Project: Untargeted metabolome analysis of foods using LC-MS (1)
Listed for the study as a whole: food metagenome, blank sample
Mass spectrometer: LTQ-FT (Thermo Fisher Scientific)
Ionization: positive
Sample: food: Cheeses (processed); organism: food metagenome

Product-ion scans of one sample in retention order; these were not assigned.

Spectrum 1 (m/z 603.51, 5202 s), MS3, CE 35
peak_mz|Abundance
187.1546|231
190.9407|122
247.3465|92
263.2121|160
265.1602|999
266.4430|202
282.9477|217
339.4705|324
510.6816|243
529.8054|93

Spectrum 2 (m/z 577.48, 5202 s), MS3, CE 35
peak_mz|Abundance
209.5325|223
233.0883|214
237.3257|431
239.0049|163
247.0933|187
264.1683|208
265.3040|999
391.4905|189
503.1429|297
503.7806|210

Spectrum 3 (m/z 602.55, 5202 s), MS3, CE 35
peak_mz|Abundance
203.0461|186
246.3050|150
249.1697|354
263.0248|329
264.2599|188
265.3763|999
284.5685|139
320.4948|155
510.7020|198
527.4123|269

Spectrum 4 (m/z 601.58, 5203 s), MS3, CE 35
peak_mz|Abundance
245.0279|328
247.1352|429
248.5764|166
265.3869|263
266.3303|366
321.4938|221
380.8878|999

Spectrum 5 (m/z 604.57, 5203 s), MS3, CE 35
peak_mz|Abundance
209.2124|199
237.3926|259
247.5636|293
265.3932|999
266.3946|320
322.3953|256
323.7484|273
339.2679|244
340.3701|277
435.3882|138

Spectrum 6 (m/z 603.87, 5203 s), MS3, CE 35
peak_mz|Abundance
247.6078|332
248.2868|177
265.2156|999
310.9209|555
322.3937|722
338.3937|650
339.4125|320
435.5831|302
529.7385|361
548.5822|200

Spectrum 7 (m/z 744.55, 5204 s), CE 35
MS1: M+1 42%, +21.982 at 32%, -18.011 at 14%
peak_mz|Abundance
601.7814|21
603.0235|477
603.7062|999

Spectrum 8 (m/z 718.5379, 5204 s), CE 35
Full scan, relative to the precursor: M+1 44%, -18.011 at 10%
peak_mz|Abundance
575.9770|26
576.8032|213
577.6468|999

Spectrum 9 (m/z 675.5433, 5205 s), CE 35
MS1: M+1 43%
peak_mz|Abundance
364.2719|31
397.2371|34
447.4649|44
493.9556|57
538.3386|19
558.4584|25
598.3043|55
603.5018|33
609.6581|79
657.5090|999

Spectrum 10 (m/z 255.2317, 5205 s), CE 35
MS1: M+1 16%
peak_mz|Abundance
139.0176|21
143.0283|31
156.9583|54
167.1188|20
170.9473|83
185.1155|74
198.9612|62
213.1037|27
219.2384|229
237.2144|999

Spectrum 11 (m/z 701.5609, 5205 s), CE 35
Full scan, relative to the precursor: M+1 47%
peak_mz|Abundance
364.3263|459
365.1804|493
424.5085|77
560.0724|218
561.8895|999
576.4506|98
624.6396|875
683.4887|304

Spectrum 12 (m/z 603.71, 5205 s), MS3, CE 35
peak_mz|Abundance
235.5410|50
247.3013|183
264.3715|80
265.3033|999
301.4717|61
321.5469|53
339.4859|600
511.6698|55
529.5956|241
567.6406|145

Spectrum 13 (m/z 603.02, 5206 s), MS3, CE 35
peak_mz|Abundance
223.3788|89
245.4903|173
264.2263|114
265.1995|999
266.1674|87
320.4227|156
337.5327|102
338.2673|191
339.3694|717
529.5716|247

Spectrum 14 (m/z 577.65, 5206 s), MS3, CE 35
peak_mz|Abundance
219.3544|559
237.2247|278
239.0832|275
247.3870|193
263.2877|244
265.4144|999
267.5065|194
303.1886|232
321.5089|356
503.5632|356

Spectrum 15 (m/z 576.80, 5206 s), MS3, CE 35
peak_mz|Abundance
211.1534|381
221.1532|739
237.2327|630
239.2888|817
245.5172|214
265.2916|999
293.2076|268
295.4141|436
311.2029|239
503.6299|368

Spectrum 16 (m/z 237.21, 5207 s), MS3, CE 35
peak_mz|Abundance
94.9519|26
108.9885|22
110.9457|26
122.9395|31
135.1613|43
137.0307|51
149.0870|59
163.0811|59
177.1447|27
219.1603|999

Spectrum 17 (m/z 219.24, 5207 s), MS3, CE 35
peak_mz|Abundance
94.9358|90
108.9935|247
120.9968|175
123.1112|135
135.0591|457
137.0682|171
149.0242|999
163.1269|886
177.1243|199
191.0138|77

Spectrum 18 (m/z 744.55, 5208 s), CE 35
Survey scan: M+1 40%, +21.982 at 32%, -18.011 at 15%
peak_mz|Abundance
602.4993|93
603.5597|999

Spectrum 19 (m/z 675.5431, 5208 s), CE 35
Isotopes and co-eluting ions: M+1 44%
peak_mz|Abundance
430.7845|653
519.4262|965
598.3835|999
657.6252|360

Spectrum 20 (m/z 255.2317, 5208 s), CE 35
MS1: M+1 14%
peak_mz|Abundance
129.0255|17
142.9997|32
152.9427|15
156.9623|48
163.1254|16
171.1195|70
185.0175|71
199.1220|56
219.2145|232
237.2248|999

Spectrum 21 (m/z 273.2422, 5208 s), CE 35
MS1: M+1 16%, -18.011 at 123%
peak_mz|Abundance
137.0598|220
187.2157|261
191.1150|510
200.9627|419
214.0605|381
235.2421|262
254.8243|999

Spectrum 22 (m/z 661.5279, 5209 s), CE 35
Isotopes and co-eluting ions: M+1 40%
peak_mz|Abundance
335.3099|131
478.9200|185
489.4007|71
525.5573|199
584.4988|132
615.6069|95
626.3754|116
643.5620|999
645.8431|230
653.4882|93

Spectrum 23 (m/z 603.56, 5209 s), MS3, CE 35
peak_mz|Abundance
206.9867|113
247.3403|291
265.2693|999
266.3339|239
320.4399|116
322.3291|181
323.0770|159
339.2524|184
342.4336|119
529.6032|161

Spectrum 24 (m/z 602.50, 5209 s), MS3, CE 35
peak_mz|Abundance
195.8431|266
203.0531|162
207.3002|172
247.2108|517
248.2345|478
263.2438|579
265.3945|739
266.4053|999
277.2430|243
319.3479|586

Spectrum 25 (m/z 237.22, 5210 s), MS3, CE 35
peak_mz|Abundance
109.0166|30
121.0735|25
122.9531|35
135.0242|38
136.8997|17
149.0744|55
151.1540|36
163.1053|77
181.1114|21
219.1665|999

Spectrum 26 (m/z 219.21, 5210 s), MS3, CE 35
peak_mz|Abundance
66.9422|70
70.8403|83
80.9220|83
93.3003|65
109.0476|121
135.1530|158
137.2086|58
149.0588|889
163.1551|999
177.2125|386

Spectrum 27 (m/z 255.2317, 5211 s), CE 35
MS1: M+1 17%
peak_mz|Abundance
129.1361|14
143.0006|29
157.0339|43
163.1090|16
171.0796|89
185.0442|83
199.0631|65
213.1752|17
219.2389|267
237.1212|999

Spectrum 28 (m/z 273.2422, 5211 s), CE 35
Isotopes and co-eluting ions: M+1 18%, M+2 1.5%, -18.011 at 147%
peak_mz|Abundance
133.1731|234
144.0729|72
161.1034|98
179.0277|103
201.1641|53
227.0872|193
228.1685|183
241.1365|41
255.1857|999
258.2256|119

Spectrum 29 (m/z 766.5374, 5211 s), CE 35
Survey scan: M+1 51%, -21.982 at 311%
peak_mz|Abundance
341.3189|31
625.4710|999
626.1169|12
723.6374|30
749.2734|22

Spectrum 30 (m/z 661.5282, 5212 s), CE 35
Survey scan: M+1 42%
peak_mz|Abundance
183.9969|999
401.0323|117
405.2390|299
433.6750|245
545.3167|234
573.8555|689
577.5204|119
609.5207|123
643.9109|824

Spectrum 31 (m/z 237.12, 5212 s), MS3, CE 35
peak_mz|Abundance
95.0399|27
109.0739|29
110.9006|29
123.0520|55
135.0302|37
137.0210|32
149.1010|75
153.0061|22
163.0712|89
219.1947|999

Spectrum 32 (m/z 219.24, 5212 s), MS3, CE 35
peak_mz|Abundance
107.2158|73
120.8710|101
123.1106|132
135.1474|278
137.0327|129
149.1276|403
163.1152|999
177.0534|234
191.1517|169
193.0990|49

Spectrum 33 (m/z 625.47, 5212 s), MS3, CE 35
peak_mz|Abundance
185.2318|14
199.0551|55
201.4370|20
213.3227|20
235.5857|11
285.5208|57
339.2111|26
341.4024|999
467.2282|25

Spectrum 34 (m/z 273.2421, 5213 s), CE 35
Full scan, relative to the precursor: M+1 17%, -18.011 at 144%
peak_mz|Abundance
132.0164|201
135.0541|153
161.1316|200
172.8831|65
219.2027|51
229.1183|261
231.9282|298
237.1337|216
251.7308|178
255.1554|999

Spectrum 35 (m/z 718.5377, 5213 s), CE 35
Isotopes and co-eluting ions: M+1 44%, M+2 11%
peak_mz|Abundance
577.5223|999
578.6324|530

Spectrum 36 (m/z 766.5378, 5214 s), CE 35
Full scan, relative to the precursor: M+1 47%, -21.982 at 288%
peak_mz|Abundance
341.3324|43
625.5218|999
722.3713|39
723.3276|40

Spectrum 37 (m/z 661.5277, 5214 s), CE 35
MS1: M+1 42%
peak_mz|Abundance
184.2104|196
490.5732|333
505.5688|152
548.3521|163
553.1371|127
600.0769|273
603.1893|370
643.3395|999
644.6627|146
645.8239|288

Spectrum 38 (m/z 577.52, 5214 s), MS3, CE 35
peak_mz|Abundance
177.3979|127
237.4353|251
238.9240|314
263.0222|226
265.4604|999
279.3002|242
311.4633|86
321.2532|405
503.6286|694

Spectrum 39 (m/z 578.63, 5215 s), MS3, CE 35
peak_mz|Abundance
194.9504|355
236.6689|999
237.3290|139
239.3407|499
265.5302|165
266.2253|152
268.0705|473
296.3668|204
314.3375|579
503.5346|238

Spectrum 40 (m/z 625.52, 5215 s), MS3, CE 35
peak_mz|Abundance
225.3288|14
231.2190|36
233.1152|33
249.1403|18
257.2723|21
267.2112|57
271.3923|26
285.3794|18
341.4169|999
407.4548|25

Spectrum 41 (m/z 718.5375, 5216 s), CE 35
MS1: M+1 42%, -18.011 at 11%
peak_mz|Abundance
577.5367|999
578.6156|600
701.5602|14

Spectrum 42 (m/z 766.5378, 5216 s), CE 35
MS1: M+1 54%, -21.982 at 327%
peak_mz|Abundance
341.3463|52
625.5737|999
722.4269|12
723.5756|51
749.4455|20

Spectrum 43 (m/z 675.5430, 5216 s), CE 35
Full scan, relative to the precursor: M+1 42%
peak_mz|Abundance
319.7326|52
353.1083|28
433.1707|26
437.1513|50
535.5590|87
544.5539|40
605.4023|41
633.7809|27
657.4886|999
658.6213|373

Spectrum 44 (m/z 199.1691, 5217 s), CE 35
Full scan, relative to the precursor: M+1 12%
peak_mz|Abundance
115.0499|19
128.9959|18
143.0273|29
156.9907|11
163.1539|218
181.0395|999

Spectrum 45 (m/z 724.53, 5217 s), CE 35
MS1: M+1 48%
peak_mz|Abundance
361.2632|197
364.4209|999
388.4048|10
493.3135|11
561.4324|13
583.4504|47
664.4088|56
665.5123|22
705.8937|35
706.5940|145

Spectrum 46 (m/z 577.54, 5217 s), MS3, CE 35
peak_mz|Abundance
215.0959|199
219.1007|586
221.0541|246
237.0541|281
239.1335|431
247.3098|999
249.1479|78
265.2888|836
293.2446|216
521.5323|129

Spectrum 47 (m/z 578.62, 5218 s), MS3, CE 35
peak_mz|Abundance
222.1919|474
237.3729|498
238.8703|329
247.2048|999
265.2101|710
266.3375|716
312.3460|262
314.2860|346
325.2028|226
570.1105|291

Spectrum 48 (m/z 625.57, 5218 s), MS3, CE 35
peak_mz|Abundance
199.1435|15
262.9706|11
267.2244|39
286.2283|12
295.1362|21
313.7285|14
339.4015|40
341.4398|999
428.8013|21

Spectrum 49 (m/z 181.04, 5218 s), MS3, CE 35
peak_mz|Abundance
80.8656|46
95.0313|24
107.0410|22
109.0418|41
111.1187|41
121.0506|26
123.0079|27
124.9581|29
135.0157|60
163.1196|999

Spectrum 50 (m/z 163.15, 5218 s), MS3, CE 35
peak_mz|Abundance
69.1991|18
80.8653|92
83.0373|68
93.0484|132
94.9157|224
107.0516|999
121.0062|645
132.9800|30
135.0085|521

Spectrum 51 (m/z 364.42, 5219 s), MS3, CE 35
peak_mz|Abundance
266.3220|999

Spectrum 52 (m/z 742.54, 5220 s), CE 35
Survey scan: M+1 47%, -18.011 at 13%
peak_mz|Abundance
601.5237|999

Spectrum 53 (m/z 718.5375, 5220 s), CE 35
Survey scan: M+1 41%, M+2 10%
peak_mz|Abundance
418.3901|14
577.5459|999
578.5815|948
666.2153|11

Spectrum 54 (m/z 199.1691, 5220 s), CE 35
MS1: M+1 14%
peak_mz|Abundance
115.0048|18
129.0018|24
142.9545|31
163.1622|204
181.0161|999

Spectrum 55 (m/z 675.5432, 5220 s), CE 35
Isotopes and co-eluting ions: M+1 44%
peak_mz|Abundance
209.1367|161
335.2911|65
439.2523|63
450.3131|55
535.7728|756
563.1342|51
588.3879|86
599.4970|339
657.5480|999
658.4711|997

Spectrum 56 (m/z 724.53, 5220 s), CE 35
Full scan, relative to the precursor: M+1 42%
peak_mz|Abundance
361.2772|176
364.3744|999
390.3576|21
534.5273|10
583.3587|43
664.4969|50
665.7930|16
706.6086|113

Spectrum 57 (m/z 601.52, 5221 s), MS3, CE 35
peak_mz|Abundance
175.3048|207
247.1707|576
263.3560|517
265.4347|999
319.4852|212
321.1627|291
339.5872|327
341.3979|266
527.6629|250
545.3961|308

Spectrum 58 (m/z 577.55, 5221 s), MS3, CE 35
peak_mz|Abundance
179.0578|238
237.4122|999
239.2172|152
247.3880|190
265.3925|766
267.1457|114
323.4163|118
341.3386|119
486.2043|114
503.6219|274

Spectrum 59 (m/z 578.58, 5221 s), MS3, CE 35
peak_mz|Abundance
237.0812|514
237.9572|431
239.2573|972
247.3211|585
248.4821|428
265.2140|999
266.1862|482
453.7847|342
503.6606|324
504.8464|781

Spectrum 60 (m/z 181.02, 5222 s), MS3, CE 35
peak_mz|Abundance
80.8747|27
107.0006|50
109.1273|50
111.0315|37
121.0119|71
123.0597|64
125.0495|27
134.9233|30
137.0403|25
163.1500|999

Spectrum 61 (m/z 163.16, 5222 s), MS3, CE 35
peak_mz|Abundance
80.8901|303
83.0225|77
92.9195|352
94.9440|131
97.0658|26
106.9371|942
121.0249|999
135.0555|804

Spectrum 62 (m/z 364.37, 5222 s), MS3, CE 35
peak_mz|Abundance
105.7941|13
266.4272|999

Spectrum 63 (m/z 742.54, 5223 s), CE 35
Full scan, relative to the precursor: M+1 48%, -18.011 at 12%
peak_mz|Abundance
601.5595|999

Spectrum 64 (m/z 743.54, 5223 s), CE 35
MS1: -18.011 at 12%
peak_mz|Abundance
601.6526|463
602.5757|999

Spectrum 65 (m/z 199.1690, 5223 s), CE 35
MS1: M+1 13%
peak_mz|Abundance
115.0345|22
128.9563|17
142.9986|28
157.0002|11
163.0758|232
181.0535|999

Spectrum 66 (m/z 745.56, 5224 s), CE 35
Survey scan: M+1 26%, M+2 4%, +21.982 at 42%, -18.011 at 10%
peak_mz|Abundance
602.9280|59
604.5388|999
605.2877|24

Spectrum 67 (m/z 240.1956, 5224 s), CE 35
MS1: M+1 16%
peak_mz|Abundance
107.1082|154
125.9148|214
127.1291|90
128.8348|103
133.1678|92
134.9600|223
157.9754|90
180.1497|101
210.1103|237
222.2535|999

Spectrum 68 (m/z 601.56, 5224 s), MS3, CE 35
peak_mz|Abundance
199.4066|75
245.2542|93
247.2427|299
263.2292|443
265.3010|999
301.0144|78
319.2426|399
321.3793|209
509.4847|87
527.6323|299

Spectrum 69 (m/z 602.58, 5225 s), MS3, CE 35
peak_mz|Abundance
248.3646|261
263.2979|805
264.2132|999
265.2097|646
266.2510|558
301.3862|259
319.3676|598
320.3655|421
527.5032|279
528.5822|423

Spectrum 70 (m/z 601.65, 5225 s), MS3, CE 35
peak_mz|Abundance
175.1616|212
189.3772|480
249.2748|378
265.2855|999
273.1030|160
321.4781|250
396.7236|220
413.6713|178
439.9005|172
527.6790|171

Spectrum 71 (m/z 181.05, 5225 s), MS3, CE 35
peak_mz|Abundance
80.9348|33
82.8866|23
94.9694|32
96.9937|24
111.0181|26
121.0597|23
123.0789|38
125.0697|25
135.0656|33
163.0747|999

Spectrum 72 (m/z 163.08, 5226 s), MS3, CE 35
peak_mz|Abundance
70.9113|31
72.9342|60
80.8961|197
83.0275|74
92.9809|266
95.0000|254
106.9923|999
120.9325|793
135.0448|787

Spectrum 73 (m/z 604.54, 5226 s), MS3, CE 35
peak_mz|Abundance
247.3820|535
248.5487|218
266.2920|999
275.5103|157
285.3925|164
304.2670|150
322.4202|468
339.1213|174
340.5037|649
530.3785|137

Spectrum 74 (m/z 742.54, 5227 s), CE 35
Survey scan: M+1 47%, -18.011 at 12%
peak_mz|Abundance
601.5331|999

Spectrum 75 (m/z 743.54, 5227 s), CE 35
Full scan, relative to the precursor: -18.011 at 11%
peak_mz|Abundance
601.4913|148
602.5618|999

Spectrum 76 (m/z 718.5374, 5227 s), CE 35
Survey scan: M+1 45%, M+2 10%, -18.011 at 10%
peak_mz|Abundance
575.8231|16
576.9577|121
577.6284|999

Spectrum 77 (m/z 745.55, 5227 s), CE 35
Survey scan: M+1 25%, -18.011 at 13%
peak_mz|Abundance
602.9958|88
603.7310|328
604.6714|999
685.0822|11
728.3989|15

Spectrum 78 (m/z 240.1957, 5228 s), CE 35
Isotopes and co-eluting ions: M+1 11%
peak_mz|Abundance
138.8798|622
150.0602|220
181.2868|999
193.7370|265
222.4825|229
223.5657|179

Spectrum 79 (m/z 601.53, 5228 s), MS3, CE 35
peak_mz|Abundance
227.1863|158
235.1540|347
245.4439|325
247.1961|260
263.2385|502
265.3398|999
319.3567|606
321.4006|246
339.4644|256
527.7907|420

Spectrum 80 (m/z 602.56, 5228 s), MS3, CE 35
peak_mz|Abundance
245.4164|261
263.3894|492
264.3363|240
265.2357|999
266.2092|617
301.5629|219
319.4101|463
340.8130|277
527.8891|265
528.7691|456

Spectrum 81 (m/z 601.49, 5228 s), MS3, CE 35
peak_mz|Abundance
175.1016|134
189.1181|56
245.3676|78
263.2709|759
265.3162|999
319.3993|125
321.6005|85
339.2279|60
397.5221|104
527.8787|120

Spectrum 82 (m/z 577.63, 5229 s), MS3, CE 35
peak_mz|Abundance
176.1436|63
210.0491|57
237.2474|288
239.0768|204
247.2863|81
265.2628|999
267.1983|141
293.2894|97
313.2065|140
503.4825|254

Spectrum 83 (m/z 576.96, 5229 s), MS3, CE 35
peak_mz|Abundance
189.0547|249
237.3591|325
239.2130|999
247.2425|356
249.2076|209
265.2714|724
267.0424|190
340.5401|174
503.3172|473
521.3325|157

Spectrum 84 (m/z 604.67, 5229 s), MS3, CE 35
peak_mz|Abundance
193.7374|221
265.1376|570
266.3350|999
286.1889|173
304.1561|237
322.5267|278
339.4725|194
340.3363|826
370.3583|126
530.6349|921

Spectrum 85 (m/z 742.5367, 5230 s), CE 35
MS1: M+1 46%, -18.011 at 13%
peak_mz|Abundance
601.7249|28
602.8312|131
603.5876|999

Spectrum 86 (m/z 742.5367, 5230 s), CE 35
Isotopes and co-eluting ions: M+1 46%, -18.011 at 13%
peak_mz|Abundance
601.5613|622
602.5331|999

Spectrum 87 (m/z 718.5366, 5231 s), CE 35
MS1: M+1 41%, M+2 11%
peak_mz|Abundance
575.4156|14
576.7188|157
577.5999|999

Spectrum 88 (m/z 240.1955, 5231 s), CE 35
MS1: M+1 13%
peak_mz|Abundance
110.9797|169
155.0093|104
161.8788|110
164.0083|201
198.8608|674
208.9614|207
219.7467|608
222.0389|999
223.0356|150
238.2956|206

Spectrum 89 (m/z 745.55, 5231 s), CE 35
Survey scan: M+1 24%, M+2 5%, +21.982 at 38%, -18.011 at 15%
peak_mz|Abundance
602.5662|46
603.5746|268
604.6525|999
727.5040|12

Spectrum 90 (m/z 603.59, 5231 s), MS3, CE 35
peak_mz|Abundance
201.5061|135
247.3063|299
264.5348|260
265.2482|999
286.3278|162
321.4092|263
323.3193|145
339.4011|760
511.6326|183
547.5609|87

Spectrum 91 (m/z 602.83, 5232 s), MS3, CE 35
peak_mz|Abundance
176.2532|169
189.1248|171
220.0365|142
246.9664|83
263.6513|272
264.6954|350
265.3489|999
338.8804|87
528.7538|127
529.6069|197

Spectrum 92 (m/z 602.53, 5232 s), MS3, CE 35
peak_mz|Abundance
185.0360|277
245.1563|284
263.2902|437
265.1356|999
266.0892|434
320.3954|561
342.3474|379
361.5612|531
387.5859|249
584.9169|253

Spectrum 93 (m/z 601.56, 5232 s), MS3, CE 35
peak_mz|Abundance
177.0347|406
237.3080|378
247.2925|628
249.3882|999
263.1568|544
265.3068|285
272.9737|267
283.4231|193
319.5855|654
339.3936|397

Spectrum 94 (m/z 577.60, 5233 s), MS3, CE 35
peak_mz|Abundance
221.1425|198
237.2262|999
238.9991|432
265.3985|568
267.1965|314
285.1682|239
299.3965|211
321.5941|273
484.4930|179
503.6682|299

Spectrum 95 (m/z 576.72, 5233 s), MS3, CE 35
peak_mz|Abundance
162.9760|115
180.9647|136
188.0874|169
237.2148|999
247.3028|259
265.1272|584
292.1491|145
319.4465|81
502.4788|102
511.4660|97

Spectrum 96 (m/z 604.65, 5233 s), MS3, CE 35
peak_mz|Abundance
247.6346|153
265.3464|999
266.3805|212
283.3098|106
338.6248|89
339.6545|145
340.5835|423
511.5546|112
530.4861|125
548.6326|120

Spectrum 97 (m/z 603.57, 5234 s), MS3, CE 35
peak_mz|Abundance
247.1666|999
265.5217|513
319.4108|468

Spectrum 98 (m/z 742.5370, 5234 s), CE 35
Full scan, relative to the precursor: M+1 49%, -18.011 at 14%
peak_mz|Abundance
601.5978|48
602.9796|494
603.6387|999

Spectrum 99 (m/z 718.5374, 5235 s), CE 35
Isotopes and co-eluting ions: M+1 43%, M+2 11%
peak_mz|Abundance
575.7189|20
577.4388|999

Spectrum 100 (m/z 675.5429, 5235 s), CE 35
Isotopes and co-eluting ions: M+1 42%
peak_mz|Abundance
310.7724|44
425.2490|19
454.3291|27
492.7065|57
543.4966|67
549.4694|29
598.6064|116
638.6632|32
657.3148|999
657.9951|133
